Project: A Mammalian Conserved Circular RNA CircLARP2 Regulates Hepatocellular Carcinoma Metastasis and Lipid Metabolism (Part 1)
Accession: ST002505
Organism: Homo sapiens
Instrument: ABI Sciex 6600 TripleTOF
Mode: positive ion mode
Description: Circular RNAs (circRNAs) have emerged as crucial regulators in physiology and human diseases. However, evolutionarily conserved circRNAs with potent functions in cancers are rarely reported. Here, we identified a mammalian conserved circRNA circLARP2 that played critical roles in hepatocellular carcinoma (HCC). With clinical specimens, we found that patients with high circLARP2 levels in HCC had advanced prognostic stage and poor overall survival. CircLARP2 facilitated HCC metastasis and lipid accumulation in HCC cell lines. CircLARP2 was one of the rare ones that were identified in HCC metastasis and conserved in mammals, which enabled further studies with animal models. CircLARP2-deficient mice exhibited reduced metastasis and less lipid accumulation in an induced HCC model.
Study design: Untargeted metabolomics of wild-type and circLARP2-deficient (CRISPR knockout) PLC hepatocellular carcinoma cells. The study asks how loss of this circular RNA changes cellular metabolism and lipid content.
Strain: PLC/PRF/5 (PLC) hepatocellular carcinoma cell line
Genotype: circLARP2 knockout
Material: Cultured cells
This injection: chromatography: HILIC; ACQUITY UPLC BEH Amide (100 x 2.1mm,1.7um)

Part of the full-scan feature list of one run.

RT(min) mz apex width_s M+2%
18.06 979.8067 7.8e6 5 -
18.06 641.5851 6.8e6 6 27
18.06 897.8252 4.9e6 7 -
18.06 654.5526 2.6e6 7 -
18.06 822.7532 2.1e6 28 -
18.07 1016.9560 1.3e7 4 33
18.07 1002.9400 1.2e7 5 21
18.07 953.7917 1.1e7 5 30
18.07 1042.9712 8.9e6 5 39
18.07 1028.9566 7.4e6 4 -
18.07 643.5650 6.2e6 10 -
18.07 992.8963 3.9e6 11 -
18.07 829.7595 3.6e6 8 -
18.07 606.5835 2.9e6 9 -
18.07 682.5833 2.1e6 3 -
18.08 1012.9227 2.2e7 6 -
18.08 990.9375 7.3e6 5 -
18.08 881.7916 5.9e6 6 -
18.08 976.9185 5.2e6 12 -
18.08 927.7756 4.5e6 5 -
18.08 923.8402 4.2e6 7 -
18.08 282.2785 2.3e6 4 -
18.08 969.9009 2.0e6 4 -
18.10 855.7759 1.3e7 8 19
18.10 859.8097 6.5e6 7 -
18.10 629.5846 4.2e6 7 -
18.10 639.5704 2.0e6 5 -
18.10 613.5547 1.9e6 5 -
18.11 902.8548 2.1e7 6 -
18.11 824.8050 1.9e7 7 29
18.11 833.7933 1.0e7 7 -
18.11 966.8843 8.2e6 11 -
18.11 807.7786 3.8e6 7 -
18.11 667.6009 3.3e6 5 -
18.11 547.4708 2.7e6 6 -
18.11 830.7638 2.7e6 6 -
18.11 964.9199 2.4e6 4 -
18.12 885.7855 1.2e7 5 -
18.12 563.5023 5.5e6 6 -
18.12 523.5073 5.3e6 6 -
